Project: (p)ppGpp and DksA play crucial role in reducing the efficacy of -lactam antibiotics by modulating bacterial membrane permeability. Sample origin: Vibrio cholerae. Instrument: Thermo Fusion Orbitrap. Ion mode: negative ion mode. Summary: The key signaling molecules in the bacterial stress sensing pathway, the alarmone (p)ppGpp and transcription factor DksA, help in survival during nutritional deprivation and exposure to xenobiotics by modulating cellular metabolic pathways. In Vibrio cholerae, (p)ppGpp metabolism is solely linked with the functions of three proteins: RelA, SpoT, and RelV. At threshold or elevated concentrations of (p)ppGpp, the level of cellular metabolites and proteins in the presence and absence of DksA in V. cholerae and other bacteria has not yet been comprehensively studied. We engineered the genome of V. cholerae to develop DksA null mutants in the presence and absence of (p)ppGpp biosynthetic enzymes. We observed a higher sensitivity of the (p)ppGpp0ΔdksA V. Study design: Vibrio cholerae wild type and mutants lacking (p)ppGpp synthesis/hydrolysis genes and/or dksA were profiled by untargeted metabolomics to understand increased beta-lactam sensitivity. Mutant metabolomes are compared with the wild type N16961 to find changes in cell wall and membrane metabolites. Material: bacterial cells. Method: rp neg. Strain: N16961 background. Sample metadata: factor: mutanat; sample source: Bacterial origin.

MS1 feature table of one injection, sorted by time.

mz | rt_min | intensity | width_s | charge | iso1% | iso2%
141.056 | 10.16 | 1.0e4 | 124 | - | - | -
636.992 | 10.16 | 9.6e3 | 14 | - | - | -
272.997 | 10.16 | 9.6e3 | 12 | - | - | -
851.487 | 10.19 | 3.3e4 | 34 | - | - | -
632.430 | 10.19 | 2.5e4 | 16 | 1 | 41 | -
509.289 | 10.19 | 2.4e4 | 32 | - | - | -
788.478 | 10.22 | 3.9e4 | 37 | 1 | 30 | -
777.504 | 10.22 | 3.8e4 | 30 | 1 | 48 | -
483.273 | 10.22 | 2.7e4 | 16 | - | - | -
774.463 | 10.22 | 1.2e4 | 21 | - | - | -
619.434 | 10.22 | 1.0e4 | 14 | - | - | -
828.489 | 10.22 | 9.6e3 | 12 | - | - | -
288.992 | 10.22 | 9.4e3 | 55 | - | - | -
565.048 | 10.22 | 7.5e3 | 11 | - | - | -
249.153 | 10.25 | 2.2e4 | 5 | - | - | -
218.988 | 10.25 | 7.2e3 | 18 | - | - | -
285.207 | 10.28 | 1.4e4 | 7 | - | - | -
265.108 | 10.31 | 1.7e4 | 9 | - | - | -
229.108 | 10.31 | 5.0e3 | 7 | - | - | -
401.123 | 10.34 | 3.4e4 | 7 | - | - | -
980.664 | 10.34 | 3.2e4 | 9 | 1 | 67 | -
269.212 | 10.36 | 2.9e4 | 7 | - | - | -
265.097 | 10.36 | 1.9e4 | 9 | - | - | -
271.228 | 10.36 | 1.2e4 | 9 | - | - | -
70.117 | 10.36 | 1.0e4 | 7 | - | - | -
604.266 | 10.39 | 3.3e4 | 11 | 1 | 20 | -
99.009 | 10.39 | 5.1e3 | 25 | - | - | -
321.153 | 10.42 | 1.1e4 | 27 | - | - | -
508.985 | 10.42 | 6.7e3 | 16 | - | - | -
171.066 | 10.42 | 6.7e3 | 21 | - | - | -
433.128 | 10.45 | 2.5e4 | 11 | - | - | -
297.090 | 10.45 | 2.1e4 | 9 | - | - | -
382.131 | 10.45 | 1.9e4 | 12 | - | - | -
355.112 | 10.45 | 8.6e3 | 9 | - | - | -
371.244 | 10.45 | 8.5e3 | 18 | - | - | -
432.992 | 10.45 | 6.5e3 | 27 | - | - | -
406.996 | 10.45 | 6.1e3 | 14 | - | - | -
492.234 | 10.51 | 3.2e4 | 7 | - | - | -
267.197 | 10.51 | 2.7e4 | 7 | - | - | -
299.223 | 10.51 | 1.1e4 | 5 | - | - | -
318.982 | 10.51 | 7.4e3 | 21 | - | - | -
519.007 | 10.51 | 6.9e3 | 12 | - | - | -
778.600 | 10.51 | 6.2e3 | 11 | - | - | -
394.995 | 10.51 | 5.1e3 | 16 | - | - | -
749.525 | 10.54 | 2.7e4 | 96 | - | - | -
676.493 | 10.54 | 2.5e4 | 37 | 1 | 47 | -
313.238 | 10.54 | 2.4e4 | 9 | - | - | -
377.273 | 10.54 | 1.8e4 | 55 | - | - | -
659.466 | 10.54 | 1.5e4 | 66 | 1 | 49 | -
218.988 | 10.54 | 1.1e4 | 21 | - | - | -
206.989 | 10.54 | 7.7e3 | 101 | - | - | -
371.015 | 10.54 | 7.0e3 | 16 | - | - | -
856.465 | 10.54 | 7.0e3 | 32 | - | - | -
316.948 | 10.54 | 7.0e3 | 25 | - | - | -
205.009 | 10.54 | 6.8e3 | 35 | - | - | -
339.008 | 10.54 | 6.3e3 | 21 | - | - | -
697.011 | 10.54 | 6.3e3 | 14 | - | - | -
269.002 | 10.54 | 6.3e3 | 20 | - | - | -
575.015 | 10.54 | 6.1e3 | 11 | - | - | -
221.004 | 10.54 | 5.9e3 | 27 | - | - | -
731.487 | 10.54 | 5.9e3 | 14 | - | - | -
431.032 | 10.54 | 5.4e3 | 14 | - | - | -
133.008 | 10.54 | 4.8e3 | 20 | - | - | -
596.998 | 10.54 | 4.7e3 | 11 | - | - | -
678.472 | 10.57 | 3.6e4 | 12 | 1 | 40 | -
295.228 | 10.57 | 1.4e4 | 20 | - | - | -
103.040 | 10.57 | 1.0e4 | 105 | - | - | -
91.014 | 10.57 | 9.6e3 | 53 | - | - | -
382.995 | 10.57 | 7.3e3 | 42 | - | - | -
159.066 | 10.57 | 6.9e3 | 56 | - | - | -
347.014 | 10.57 | 6.6e3 | 20 | - | - | -
317.003 | 10.57 | 6.4e3 | 46 | - | - | -
287.033 | 10.57 | 6.4e3 | 37 | - | - | -
415.021 | 10.57 | 6.3e3 | 25 | - | - | -
374.990 | 10.57 | 6.2e3 | 14 | - | - | -
348.993 | 10.57 | 6.0e3 | 18 | - | - | -
361.010 | 10.57 | 6.0e3 | 21 | - | - | -
204.989 | 10.57 | 5.6e3 | 30 | - | - | -
88.004 | 10.57 | 5.4e3 | 23 | - | - | -
443.014 | 10.57 | 5.3e3 | 11 | - | - | -
463.002 | 10.57 | 4.9e3 | 18 | - | - | -
477.017 | 10.57 | 4.8e3 | 12 | - | - | -
702.472 | 10.60 | 2.3e4 | 12 | 1 | 46 | -
417.017 | 10.60 | 1.0e4 | 101 | - | - | -
680.998 | 10.60 | 7.1e3 | 16 | - | - | -
437.004 | 10.60 | 6.2e3 | 55 | - | - | -
507.007 | 10.60 | 6.2e3 | 14 | - | - | -
297.017 | 10.60 | 5.7e3 | 14 | - | - | -
563.032 | 10.60 | 5.6e3 | 20 | - | - | -
733.503 | 10.63 | 1.6e4 | 67 | - | - | -
394.152 | 10.63 | 1.1e4 | 7 | - | - | -
389.210 | 10.63 | 1.1e4 | 49 | - | - | -
673.482 | 10.63 | 9.0e3 | 60 | - | - | -
433.011 | 10.63 | 8.5e3 | 99 | - | - | -
165.019 | 10.63 | 8.3e3 | 83 | - | - | -
90.995 | 10.63 | 7.6e3 | 25 | - | - | -
381.247 | 10.63 | 7.0e3 | 12 | - | - | -
331.003 | 10.63 | 7.0e3 | 23 | - | - | -
502.995 | 10.63 | 7.0e3 | 21 | - | - | -
255.006 | 10.63 | 6.9e3 | 9 | - | - | -
873.490 | 10.63 | 6.5e3 | 25 | - | - | -
298.996 | 10.63 | 6.4e3 | 16 | - | - | -
267.008 | 10.63 | 6.2e3 | 20 | - | - | -
595.022 | 10.63 | 6.2e3 | 25 | - | - | -
707.014 | 10.63 | 6.2e3 | 18 | - | - | -
479.014 | 10.63 | 6.2e3 | 9 | - | - | -
543.008 | 10.63 | 6.0e3 | 21 | - | - | -
497.024 | 10.63 | 5.8e3 | 11 | - | - | -
511.001 | 10.63 | 5.5e3 | 16 | - | - | -
413.005 | 10.63 | 5.2e3 | 16 | - | - | -
586.238 | 10.66 | 1.8e4 | 12 | - | - | -
255.233 | 10.66 | 9.1e3 | 9 | - | - | -
513.259 | 10.66 | 8.3e3 | 11 | - | - | -
723.499 | 10.66 | 6.4e3 | 30 | - | - | -
377.004 | 10.66 | 5.1e3 | 20 | - | - | -
429.017 | 10.66 | 5.0e3 | 18 | - | - | -
762.439 | 10.69 | 2.7e4 | 7 | - | - | -
470.198 | 10.69 | 1.0e4 | 9 | - | - | -
455.242 | 10.72 | 3.8e4 | 9 | - | - | -
311.238 | 10.75 | 3.7e4 | 16 | - | - | -
311.100 | 10.75 | 3.6e4 | 11 | 1 | 22 | -
311.221 | 10.75 | 3.3e4 | 14 | - | - | -
369.127 | 10.75 | 1.9e4 | 14 | - | - | -
311.111 | 10.75 | 1.6e4 | 14 | - | - | -
623.344 | 10.75 | 9.8e3 | 7 | - | - | -
425.149 | 10.75 | 8.9e3 | 11 | - | - | -
515.131 | 10.75 | 8.2e3 | 9 | - | - | -
311.491 | 10.75 | 6.4e3 | 7 | - | - | -
371.124 | 10.75 | 5.5e3 | 9 | - | - | -
113.245 | 10.75 | 5.3e3 | 7 | - | - | -
396.146 | 10.78 | 2.6e4 | 12 | - | - | -
314.176 | 10.78 | 2.0e4 | 12 | - | - | -
183.012 | 10.78 | 2.0e4 | 16 | - | - | -
645.327 | 10.78 | 1.6e4 | 11 | - | - | -
77.917 | 10.78 | 1.2e4 | 11 | - | - | -
441.127 | 10.78 | 1.1e4 | 12 | - | - | -
311.117 | 10.81 | 2.3e4 | 14 | - | - | -
431.558 | 10.81 | 6.5e3 | 11 | - | - | -
249.150 | 10.84 | 3.1e4 | 7 | - | - | -
309.713 | 10.84 | 2.9e4 | 12 | - | - | -
312.635 | 10.84 | 2.9e4 | 12 | - | - | -
299.260 | 10.84 | 2.7e4 | 9 | 1 | 29 | -
139.076 | 10.84 | 1.3e4 | 83 | - | - | -
321.210 | 10.84 | 1.1e4 | 21 | - | - | -
463.283 | 10.84 | 1.0e4 | 7 | - | - | -
371.015 | 10.87 | 6.8e3 | 62 | - | - | -
72.993 | 10.87 | 4.4e3 | 12 | - | - | -
407.221 | 10.90 | 3.9e4 | 9 | 1 | 23 | -
824.468 | 10.90 | 2.7e4 | 16 | - | - | -
671.466 | 10.90 | 2.2e4 | 37 | 1 | 39 | -
674.476 | 10.90 | 2.1e4 | 19 | 1 | 40 | -
662.478 | 10.90 | 1.9e4 | 16 | 1 | 56 | -
751.488 | 10.90 | 1.8e4 | 16 | - | - | -
218.989 | 10.90 | 1.1e4 | 27 | - | - | -
319.003 | 10.90 | 1.1e4 | 96 | - | - | -
598.517 | 10.90 | 9.0e3 | 19 | 2 | 69 | -
818.451 | 10.90 | 7.7e3 | 12 | - | - | -
327.164 | 10.90 | 7.6e3 | 11 | - | - | -
468.992 | 10.90 | 7.1e3 | 30 | - | - | -
581.526 | 10.90 | 7.0e3 | 18 | - | - | -
131.071 | 10.90 | 6.8e3 | 53 | - | - | -
361.010 | 10.90 | 6.4e3 | 21 | - | - | -
257.002 | 10.90 | 5.8e3 | 16 | - | - | -
457.010 | 10.90 | 4.5e3 | 18 | - | - | -
191.014 | 10.93 | 1.4e4 | 92 | - | - | -
746.454 | 10.93 | 1.0e4 | 18 | - | - | -
341.270 | 10.93 | 9.9e3 | 14 | - | - | -
208.984 | 10.93 | 8.0e3 | 101 | - | - | -
319.039 | 10.93 | 7.9e3 | 83 | - | - | -
499.020 | 10.93 | 7.7e3 | 46 | - | - | -
365.004 | 10.93 | 7.4e3 | 78 | - | - | -
431.032 | 10.93 | 7.1e3 | 7 | - | - | -
481.012 | 10.93 | 7.0e3 | 85 | - | - | -
354.984 | 10.93 | 6.8e3 | 41 | - | - | -
356.999 | 10.93 | 6.8e3 | 32 | - | - | -
669.017 | 10.93 | 6.7e3 | 14 | - | - | -
394.994 | 10.93 | 6.6e3 | 14 | - | - | -
545.024 | 10.93 | 6.6e3 | 23 | - | - | -
265.011 | 10.93 | 6.6e3 | 37 | - | - | -
285.017 | 10.93 | 5.6e3 | 12 | - | - | -
481.029 | 10.93 | 5.2e3 | 25 | - | - | -
127.015 | 10.93 | 4.6e3 | 30 | - | - | -
223.020 | 10.96 | 1.6e4 | 92 | - | - | -
305.023 | 10.96 | 1.4e4 | 115 | - | - | -
174.999 | 10.96 | 7.4e3 | 78 | - | - | -
547.021 | 10.96 | 7.3e3 | 44 | - | - | -
420.992 | 10.96 | 7.3e3 | 89 | - | - | -
301.012 | 10.96 | 7.2e3 | 94 | - | - | -
211.000 | 10.96 | 7.1e3 | 96 | - | - | -
173.003 | 10.96 | 7.0e3 | 94 | - | - | -
548.999 | 10.96 | 6.9e3 | 25 | - | - | -
415.001 | 10.96 | 6.7e3 | 37 | - | - | -
152.997 | 10.96 | 6.6e3 | 42 | - | - | -
143.071 | 10.96 | 6.1e3 | 51 | - | - | -
479.014 | 10.96 | 6.1e3 | 32 | - | - | -
531.026 | 10.96 | 6.0e3 | 55 | - | - | -
419.013 | 10.96 | 5.9e3 | 14 | - | - | -
351.045 | 10.96 | 5.2e3 | 39 | - | - | -
224.999 | 10.96 | 5.1e3 | 12 | - | - | -
133.014 | 10.96 | 4.6e3 | 18 | - | - | -
